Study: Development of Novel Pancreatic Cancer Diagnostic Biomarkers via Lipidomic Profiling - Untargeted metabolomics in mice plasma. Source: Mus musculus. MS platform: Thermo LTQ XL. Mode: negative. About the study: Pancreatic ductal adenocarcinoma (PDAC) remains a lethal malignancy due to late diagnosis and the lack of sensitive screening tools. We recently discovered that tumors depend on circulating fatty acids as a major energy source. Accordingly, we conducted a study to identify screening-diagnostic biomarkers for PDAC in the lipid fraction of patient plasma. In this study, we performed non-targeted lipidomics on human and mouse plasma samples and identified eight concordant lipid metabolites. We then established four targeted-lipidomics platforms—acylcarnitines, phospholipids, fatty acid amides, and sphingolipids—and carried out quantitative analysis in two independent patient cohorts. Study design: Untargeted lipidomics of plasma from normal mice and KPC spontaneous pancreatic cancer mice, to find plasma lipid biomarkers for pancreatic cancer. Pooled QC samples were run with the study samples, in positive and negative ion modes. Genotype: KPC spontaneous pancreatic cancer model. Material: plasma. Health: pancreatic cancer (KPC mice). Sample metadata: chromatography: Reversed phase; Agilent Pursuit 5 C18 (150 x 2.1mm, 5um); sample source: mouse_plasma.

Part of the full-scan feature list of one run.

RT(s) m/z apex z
505 313.3 2.1e4 -
507 271.2 2.8e4 -
510 193.0 3.3e4 -
510 103.0 3.1e4 -
510 201.1 2.7e4 -
510 159.0 2.1e4 -
510 160.9 2.9e4 -
511 543.5 9.5e4 1
512 856.6 3.0e4 -
512 790.6 2.8e4 -
514 115.5 3.6e4 -
515 852.7 6.9e4 -
515 609.6 3.6e4 -
515 115.5 3.6e4 -
515 146.2 3.2e4 -
515 115.5 2.8e4 -
517 853.7 4.0e4 -
517 139.0 3.3e4 -
519 285.2 2.7e4 -
523 243.2 3.3e4 -
524 299.3 2.2e4 -
530 173.1 6.1e4 -
530 249.0 6.0e4 -
530 157.0 6.0e4 -
530 181.0 5.3e4 -
530 257.2 3.4e4 -
530 241.1 3.2e4 -
530 146.2 3.0e4 -
530 138.0 2.8e4 -
530 239.1 2.8e4 -
530 127.0 2.6e4 -
530 145.1 2.6e4 -
530 187.1 3.4e4 -
533 131.1 2.2e4 -
535 806.6 2.9e4 -
537 199.0 3.7e4 -
541 173.0 4.0e5 -
541 250.1 9.3e4 -
541 832.6 6.5e4 1
541 527.4 4.9e4 -
541 193.0 4.5e4 -
541 175.0 3.9e4 -
541 160.9 3.8e4 -
541 201.1 3.5e4 -
541 159.0 3.4e4 -
541 219.0 2.7e4 -
541 239.1 2.6e4 -
542 111.0 7.6e4 -
542 103.0 3.0e4 -
542 146.2 2.5e4 -
544 153.0 2.2e4 -
550 145.1 2.1e4 -
551 855.7 5.1e4 1
558 201.1 2.8e4 -
559 187.1 3.2e4 -
562 115.6 2.9e4 -
562 146.2 2.5e4 -
567 690.6 1.1e5 1
567 680.6 2.7e4 -
573 285.2 3.6e4 -
573 313.3 3.3e4 -
574 271.2 3.4e4 -
577 527.4 7.5e4 -
577 685.6 4.5e4 -
578 828.7 3.9e4 -
579 854.7 1.1e5 1
579 684.6 9.7e4 -
581 710.6 5.9e4 1
584 115.6 5.4e4 -
584 146.3 4.7e4 -
584 313.3 3.9e4 -
585 243.2 3.9e4 -
585 187.1 3.1e4 -
591 201.1 3.1e4 -
594 257.2 4.6e4 -
594 327.3 3.5e4 -
595 113.0 4.8e5 -
595 571.5 2.1e5 1
595 139.0 6.6e4 -
595 285.2 4.5e4 -
595 299.3 4.2e4 -
595 229.2 4.1e4 -
595 271.2 3.9e4 -
598 181.0 1.2e5 -
598 316.9 1.2e5 -
598 384.9 3.8e4 -
598 306.9 3.1e4 -
604 249.0 2.0e5 -
604 238.9 3.8e4 -
608 103.0 4.4e4 -
612 115.6 2.3e4 -
616 187.1 3.3e4 -
616 201.1 2.7e4 -
616 327.3 2.3e4 -
623 857.7 7.1e4 1
623 187.1 3.8e4 -
623 146.2 3.0e4 -
627 698.6 1.0e5 1
628 641.6 4.5e4 -
629 115.5 3.2e4 -
629 187.1 2.9e4 -
644 692.6 2.4e5 1
644 682.6 7.6e4 1
644 666.6 6.4e4 -
644 115.6 3.7e4 -
644 271.2 2.8e4 -
656 201.1 1.8e4 -
662 285.2 3.1e4 -
662 299.3 3.0e4 -
662 243.2 2.9e4 -
663 115.6 2.4e4 -
669 271.2 3.0e4 -
669 187.1 2.4e4 -
669 327.3 2.2e4 -
672 313.3 2.8e4 -
678 187.0 2.4e4 -
681 856.7 2.7e4 -
681 712.6 7.8e4 1
688 115.5 3.5e4 -
688 229.2 3.1e4 -
688 146.2 3.0e4 -
688 243.2 2.9e4 -
688 187.0 2.6e4 -
697 115.5 2.8e4 -
698 271.2 2.7e4 -
699 680.6 6.4e4 -
699 299.3 2.8e4 -
704 599.5 2.2e5 1
712 285.2 2.3e4 -
715 229.2 2.8e4 -
715 138.0 2.8e4 -
716 175.0 4.0e4 -
716 243.2 2.5e4 -
726 157.0 6.6e4 -
732 105.0 3.1e4 -
732 141.0 2.2e4 -
743 613.5 2.5e4 -
751 187.0 3.3e4 -
751 127.0 2.6e4 -
758 257.2 2.5e4 -
768 694.6 7.0e4 1
768 684.6 2.4e4 -
780 138.0 2.2e4 -
781 243.2 2.4e4 -
782 141.0 2.4e4 -
782 105.0 2.0e4 -
796 187.0 2.0e4 -
799 452.9 2.1e4 -
802 105.0 1.9e4 -
811 229.2 2.5e4 -
812 187.0 2.0e4 -
820 173.1 2.7e4 -
820 299.3 2.5e4 -
820 313.3 2.5e4 -
820 175.0 2.3e4 -
820 271.2 2.2e4 -
828 115.5 2.5e4 -
828 313.3 1.9e4 -
837 175.0 2.0e4 -
842 141.0 2.3e4 -
842 271.2 2.1e4 -
852 627.6 1.1e5 1
857 285.2 2.6e4 -
857 452.9 2.5e4 -
867 229.2 2.5e4 -
867 187.0 2.1e4 -
869 257.2 2.7e4 -
871 173.1 2.4e4 -
876 299.3 2.6e4 -
878 138.0 2.2e4 -
879 173.1 2.7e4 -
879 271.2 2.6e4 -
883 243.1 2.3e4 -
900 173.1 2.4e4 -
903 187.0 2.0e4 -
921 173.1 2.4e4 -
928 299.3 2.2e4 -
947 173.1 2.4e4 -
947 229.2 2.1e4 -
956 285.2 2.3e4 -
964 187.0 2.3e4 -
964 452.9 2.6e4 -
964 229.2 2.3e4 -
966 105.0 2.1e4 -
974 141.0 2.6e4 -
974 138.0 2.4e4 -
982 173.1 3.5e4 -
987 243.0 2.8e4 -
1001 138.0 2.3e4 -
1018 139.0 1.3e5 -
1018 105.0 3.1e4 -
1018 170.9 2.3e4 -
1029 97.0 3.8e4 -
1038 219.0 3.4e4 -
1045 238.9 8.4e4 -
1045 306.9 7.1e4 -
1045 159.0 3.9e4 -
1050 130.0 4.9e4 -
1052 155.0 3.4e5 -
1052 129.0 1.1e5 -
